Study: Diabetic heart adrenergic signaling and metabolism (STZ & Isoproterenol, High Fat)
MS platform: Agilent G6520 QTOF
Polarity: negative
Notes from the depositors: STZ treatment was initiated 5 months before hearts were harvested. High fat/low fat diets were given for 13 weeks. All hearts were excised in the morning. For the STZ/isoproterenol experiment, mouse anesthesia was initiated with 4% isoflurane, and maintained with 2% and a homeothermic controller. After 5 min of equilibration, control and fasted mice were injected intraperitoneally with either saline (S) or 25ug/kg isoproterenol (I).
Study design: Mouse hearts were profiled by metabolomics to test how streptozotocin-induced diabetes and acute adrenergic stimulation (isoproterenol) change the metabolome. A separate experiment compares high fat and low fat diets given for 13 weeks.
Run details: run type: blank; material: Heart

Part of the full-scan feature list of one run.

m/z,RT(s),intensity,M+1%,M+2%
717.385,1603,7.7e2,-,-
476.318,1603,7.4e2,-,-
775.400,1603,7.3e2,-,-
723.371,1603,6.5e2,-,-
527.293,1603,6.4e2,-,-
692.347,1603,6.4e2,-,-
491.285,1603,6.1e2,-,-
769.380,1603,6.0e2,-,-
716.378,1603,5.7e2,-,-
711.353,1604,1.1e3,-,-
423.275,1604,9.5e2,-,-
735.370,1604,8.9e2,-,-
785.392,1604,5.8e2,-,-
857.425,1604,5.5e2,-,-
722.365,1604,5.3e2,-,-
635.361,1605,1.2e3,-,-
701.379,1605,1.2e3,53,45
309.102,1605,9.4e2,-,-
529.288,1605,9.0e2,-,-
460.297,1605,8.2e2,-,-
749.362,1605,7.6e2,-,-
592.329,1605,7.6e2,-,-
767.382,1605,7.4e2,-,-
765.381,1605,7.2e2,-,-
756.401,1605,6.9e2,-,-
708.363,1605,6.7e2,-,-
282.250,1605,6.6e2,-,-
608.375,1605,6.6e2,-,-
809.419,1605,6.4e2,-,-
111.007,1605,6.0e2,-,-
318.149,1605,5.4e2,-,-
753.378,1606,1.1e3,-,-
435.282,1606,1.0e3,-,-
721.371,1606,7.1e2,-,-
711.939,1606,6.9e2,-,-
418.255,1606,6.6e2,-,-
875.432,1606,6.1e2,-,-
909.438,1606,5.5e2,-,-
503.285,1607,1.2e3,-,-
675.361,1607,1.1e3,48,-
242.178,1607,1.1e3,-,-
268.904,1607,8.8e2,-,-
765.367,1607,8.6e2,-,-
289.911,1607,6.8e2,-,-
647.351,1607,5.7e2,-,-
347.204,1607,5.5e2,-,-
309.104,1608,1.1e3,-,-
729.374,1608,1.0e3,-,-
645.359,1608,1.0e3,-,-
242.175,1608,8.4e2,-,-
445.278,1608,7.3e2,-,-
195.908,1608,6.9e2,-,-
502.266,1608,6.7e2,-,-
405.009,1608,6.5e2,-,-
737.370,1608,6.5e2,-,-
440.875,1608,5.8e2,-,-
174.060,1609,8.7e2,-,-
462.287,1609,8.1e2,-,-
791.393,1609,8.0e2,59,101
849.420,1609,7.4e2,-,-
404.234,1609,6.9e2,-,-
192.071,1609,6.2e2,-,-
446.261,1609,6.1e2,-,-
667.349,1609,5.5e2,-,-
847.422,1609,5.5e2,-,-
361.192,1609,5.4e2,-,-
520.369,1610,8.6e2,-,-
314.902,1610,7.4e2,-,-
605.332,1610,6.4e2,-,-
939.446,1610,5.3e2,-,-
643.360,1611,1.3e3,50,-
393.033,1611,1.2e3,-,-
134.895,1611,1.1e3,-,-
328.033,1611,8.1e2,-,-
446.273,1611,7.7e2,-,-
663.357,1611,7.2e2,-,-
625.465,1611,6.6e2,-,-
565.317,1611,6.0e2,-,-
177.039,1611,5.9e2,-,-
311.036,1611,5.5e2,-,-
282.256,1611,5.4e2,-,-
429.009,1612,1.0e3,-,-
681.217,1612,1.0e3,-,-
463.281,1612,1.0e3,-,-
230.987,1612,9.8e2,-,-
260.922,1612,9.6e2,-,-
509.133,1612,8.4e2,-,-
447.019,1612,7.9e2,-,-
440.872,1612,7.5e2,-,-
383.070,1612,7.3e2,-,-
275.108,1612,6.5e2,-,-
763.339,1612,6.4e2,-,-
332.915,1612,6.0e2,-,-
316.885,1612,5.9e2,-,-
698.358,1612,5.5e2,-,-
609.471,1613,1.2e3,-,-
335.904,1613,9.8e2,-,-
329.033,1613,6.8e2,-,-
593.346,1613,6.6e2,-,-
629.352,1613,5.9e2,-,-
318.883,1613,5.9e2,-,-
406.247,1613,5.8e2,-,-
390.253,1614,9.5e2,-,-
452.996,1614,8.3e2,-,-
197.958,1614,7.4e2,-,-
247.046,1614,7.1e2,-,-
156.947,1615,1.1e3,-,-
533.376,1615,6.9e2,-,-
507.353,1615,5.8e2,-,-
431.001,1615,5.8e2,-,-
727.357,1616,9.6e2,-,-
697.350,1616,6.5e2,-,-
380.904,1616,6.5e2,-,-
259.920,1617,1.3e3,-,-
268.901,1617,8.1e2,-,-
637.365,1617,6.6e2,-,-
445.287,1617,6.6e2,-,-
346.073,1618,8.3e2,-,-
459.308,1618,8.2e2,-,-
675.366,1618,6.5e2,-,-
302.930,1618,6.2e2,-,-
565.313,1618,5.6e2,-,-
408.279,1618,5.6e2,-,-
394.977,1619,7.5e2,-,-
315.254,1619,6.8e2,-,-
289.908,1619,5.9e2,-,-
450.300,1619,5.9e2,-,-
423.051,1620,7.5e2,-,-
507.363,1620,6.7e2,-,-
208.070,1620,5.6e2,-,-
434.299,1621,9.1e2,-,-
146.029,1621,8.6e2,-,-
332.858,1621,7.4e2,-,-
610.474,1621,7.1e2,-,-
488.289,1621,5.5e2,-,-
753.378,1621,5.5e2,-,-
444.977,1622,1.2e3,-,-
581.960,1622,7.1e2,-,-
621.468,1622,5.6e2,-,-
591.332,1623,8.9e2,-,-
111.003,1623,6.7e2,-,-
663.346,1623,6.5e2,64,-
448.269,1623,6.2e2,-,-
522.385,1625,1.1e3,-,-
561.412,1625,7.0e2,-,-
284.265,1625,5.7e2,-,-
423.044,1626,1.2e3,-,-
318.886,1626,7.7e2,-,-
544.969,1627,1.2e3,-,-
325.033,1628,9.0e2,-,-
503.282,1628,7.8e2,-,-
437.289,1628,7.5e2,-,-
385.061,1628,6.5e2,-,-
112.053,1628,6.3e2,-,-
316.883,1628,6.0e2,-,-
530.968,1629,1.0e3,-,-
790.537,1629,1.0e3,-,-
594.967,1629,7.8e2,-,-
230.919,1629,5.5e2,-,-
530.963,1630,9.9e2,-,-
434.292,1630,9.1e2,-,-
213.187,1630,9.0e2,-,-
523.394,1630,7.5e2,46,-
1040.032,1631,5.8e2,-,-
965.999,1632,1.2e3,-,-
463.119,1632,5.4e2,-,-
353.201,1633,9.3e2,-,-
280.235,1633,8.3e2,-,-
644.959,1633,6.3e2,-,-
347.095,1633,5.6e2,-,-
592.339,1633,5.5e2,-,-
297.156,1634,1.2e3,-,-
279.162,1634,1.1e3,-,-
383.068,1634,8.1e2,-,-
563.067,1634,7.9e2,-,-
463.282,1634,7.5e2,-,-
489.293,1634,7.4e2,-,-
523.096,1634,7.4e2,-,-
195.908,1634,6.1e2,-,-
297.153,1635,1.3e3,-,-
565.062,1635,7.5e2,-,-
1010.009,1635,6.8e2,-,-
468.129,1635,6.3e2,-,-
996.010,1636,7.7e2,-,-
590.444,1636,7.4e2,-,-
271.229,1636,7.2e2,-,-
967.008,1636,5.6e2,-,-
330.916,1637,1.0e3,-,-
247.049,1637,6.4e2,-,-
477.276,1637,6.0e2,-,-
318.885,1637,5.8e2,-,-
323.185,1638,8.6e2,-,-
260.918,1639,1.1e3,-,-
349.206,1639,9.4e2,-,-
280.902,1639,7.7e2,-,-
120.037,1639,6.9e2,-,-
494.971,1639,6.3e2,-,-
364.891,1640,6.6e2,-,-
469.947,1640,6.4e2,-,-
223.027,1640,5.6e2,-,-
523.399,1640,5.4e2,-,-
337.205,1641,1.2e3,-,-
381.233,1641,9.9e2,-,-
233.043,1641,8.5e2,-,-
673.361,1641,7.3e2,-,-
425.260,1641,6.1e2,-,-
587.107,1641,5.8e2,-,-
307.196,1642,1.3e3,-,-
581.070,1642,1.2e3,33,-
475.305,1642,5.5e2,-,-
599.317,1643,7.7e2,-,-
487.146,1643,7.2e2,-,-
138.940,1643,7.0e2,-,-
486.090,1643,6.9e2,-,-
957.237,1643,5.6e2,-,-
448.272,1643,5.5e2,-,-
330.982,1644,8.5e2,-,-
539.138,1644,7.7e2,-,-
991.945,1644,5.5e2,-,-
289.060,1645,1.2e3,-,-
351.219,1645,1.2e3,-,-
311.115,1645,9.1e2,-,-
171.137,1645,8.5e2,-,-
593.132,1645,7.9e2,-,-
318.149,1645,6.0e2,-,-
547.108,1645,5.5e2,-,-
569.098,1646,1.2e3,-,-
463.120,1646,1.1e3,-,-
581.076,1646,1.1e3,-,-
395.247,1646,1.0e3,-,-
494.969,1646,6.8e2,-,-
539.144,1647,9.3e2,41,-
284.267,1647,9.0e2,-,-
330.915,1647,8.0e2,-,-
693.972,1647,7.6e2,-,-
272.884,1648,1.3e3,-,-
593.123,1648,6.6e2,-,-
440.871,1648,6.3e2,-,-
519.353,1648,5.7e2,-,-
280.980,1649,6.1e2,-,-
330.862,1650,6.4e2,-,-
711.939,1650,6.2e2,-,-
380.903,1650,5.7e2,-,-
282.253,1651,9.6e2,-,-
173.960,1651,9.5e2,-,-
314.905,1651,8.9e2,-,-
338.895,1651,7.8e2,-,-
316.879,1651,6.4e2,-,-
435.277,1651,5.5e2,-,-
991.956,1652,6.2e2,-,-
325.027,1653,7.1e2,-,-
467.128,1653,6.4e2,-,-
247.045,1653,6.2e2,-,-
177.041,1653,6.1e2,-,-
358.880,1653,6.0e2,-,-
581.374,1653,5.7e2,-,-
392.289,1654,7.6e2,-,-
673.367,1654,5.3e2,-,-
321.207,1655,5.3e2,-,-
433.299,1656,1.3e3,-,-
280.982,1656,7.2e2,-,-
330.976,1656,7.1e2,-,-
1159.989,1656,7.0e2,-,-
112.052,1656,5.9e2,-,-
463.291,1656,5.9e2,-,-
489.286,1657,6.3e2,-,-
280.905,1658,8.2e2,-,-
233.048,1658,8.2e2,-,-
274.882,1659,7.0e2,-,-
713.181,1659,5.5e2,-,-
276.933,1659,5.4e2,-,-
396.864,1660,1.1e3,-,-
269.247,1661,6.9e2,-,-
591.459,1662,8.7e2,-,-
157.123,1662,8.6e2,-,-
330.861,1662,7.7e2,-,-
519.370,1662,7.4e2,-,-
943.532,1662,6.2e2,-,-
280.903,1662,5.9e2,-,-
330.918,1663,8.3e2,-,-
330.981,1663,7.6e2,-,-
233.044,1663,6.3e2,-,-
287.911,1663,6.1e2,-,-
174.954,1664,7.0e2,-,-
311.171,1665,9.8e2,-,-
289.057,1666,1.0e3,-,-
332.914,1666,7.6e2,-,-
230.917,1666,7.2e2,-,-
991.945,1668,7.7e2,-,-
693.978,1668,6.8e2,-,-
171.135,1668,6.2e2,-,-
714.189,1668,5.7e2,-,-
473.281,1668,5.6e2,-,-
199.171,1668,5.4e2,-,-
282.249,1669,6.1e2,-,-
311.912,1669,5.7e2,-,-
519.363,1670,7.9e2,52,-
311.174,1670,7.9e2,-,-
276.934,1670,7.0e2,-,-
316.884,1670,6.5e2,-,-
713.187,1671,8.9e2,-,-
461.277,1671,7.2e2,-,-
443.130,1671,7.0e2,-,-
440.869,1671,6.6e2,-,-
422.234,1671,6.4e2,-,-
120.038,1672,7.4e2,-,-
661.200,1672,5.7e2,-,-
156.950,1672,5.5e2,-,-
433.292,1673,1.1e3,-,-
329.286,1673,7.8e2,-,-
715.189,1673,5.7e2,-,-
338.899,1674,6.6e2,-,-
711.945,1675,6.4e2,-,-
380.901,1675,6.0e2,-,-
471.262,1675,5.6e2,-,-
422.227,1676,7.7e2,-,-
719.173,1676,5.5e2,-,-
146.029,1677,8.0e2,-,-
771.485,1677,5.8e2,-,-
330.980,1678,6.6e2,-,-
539.149,1679,6.4e2,-,-
280.903,1679,6.1e2,-,-
325.185,1680,1.3e3,-,-
433.296,1680,1.0e3,-,-
174.957,1681,8.3e2,-,-
332.860,1681,7.8e2,-,-
489.276,1681,6.6e2,-,-
171.102,1681,6.6e2,-,-
577.138,1682,6.3e2,-,-
242.963,1682,6.1e2,-,-
407.273,1683,9.1e2,-,-
289.064,1683,9.0e2,-,-
282.251,1683,8.3e2,-,-
447.270,1683,6.7e2,-,-
318.151,1683,5.5e2,-,-
214.916,1684,8.9e2,-,-
275.110,1684,6.5e2,-,-
156.947,1684,6.5e2,-,-
338.894,1684,6.0e2,-,-
539.142,1684,5.7e2,-,-
519.109,1684,5.6e2,-,-
591.458,1685,6.8e2,-,-
335.906,1685,6.3e2,-,-
465.131,1686,1.0e3,-,-
196.905,1686,8.2e2,-,-
310.904,1686,5.9e2,-,-
333.273,1686,5.5e2,-,-
519.369,1686,5.4e2,-,-
233.045,1687,8.9e2,-,-
330.913,1687,7.2e2,-,-
316.881,1687,6.2e2,-,-
380.905,1688,6.4e2,-,-
259.924,1689,1.0e3,-,-
302.929,1689,7.2e2,-,-
116.929,1689,5.5e2,-,-
288.908,1690,1.1e3,-,-
287.910,1690,5.8e2,-,-
248.972,1691,1.0e3,-,-
389.307,1691,7.4e2,-,-
447.276,1691,7.0e2,-,-
330.980,1691,6.1e2,-,-
747.486,1692,7.1e2,50,-
174.954,1693,8.1e2,-,-
316.879,1693,6.2e2,-,-
269.248,1694,7.2e2,-,-
260.920,1695,1.1e3,-,-
234.924,1696,1.2e3,-,-
292.891,1696,1.1e3,-,-
682.161,1696,8.1e2,-,-
553.192,1696,7.4e2,-,-
176.897,1696,5.4e2,-,-
589.170,1697,6.7e2,-,-
302.927,1697,6.2e2,-,-
969.543,1697,5.7e2,-,-
465.127,1698,1.2e3,-,-
433.297,1698,8.8e2,-,-
693.973,1698,8.7e2,-,-
233.045,1698,8.1e2,-,-
325.027,1698,7.9e2,-,-
247.047,1698,7.2e2,-,-
280.984,1698,6.5e2,-,-
248.974,1699,1.0e3,-,-
747.980,1699,6.0e2,-,-
333.269,1700,7.8e2,-,-
432.260,1700,5.8e2,-,-
330.862,1701,6.4e2,-,-
227.202,1702,8.9e2,-,-
242.960,1702,5.8e2,-,-
313.912,1703,6.1e2,-,-
259.923,1704,1.3e3,-,-
214.914,1704,9.2e2,-,-
275.109,1704,7.1e2,-,-
171.138,1704,7.0e2,-,-
289.058,1705,1.1e3,-,-
325.187,1705,9.0e2,-,-
747.977,1706,8.7e2,-,-
233.047,1707,7.3e2,-,-
259.920,1708,9.9e2,-,-
285.100,1708,8.9e2,-,-
991.952,1708,8.3e2,-,-
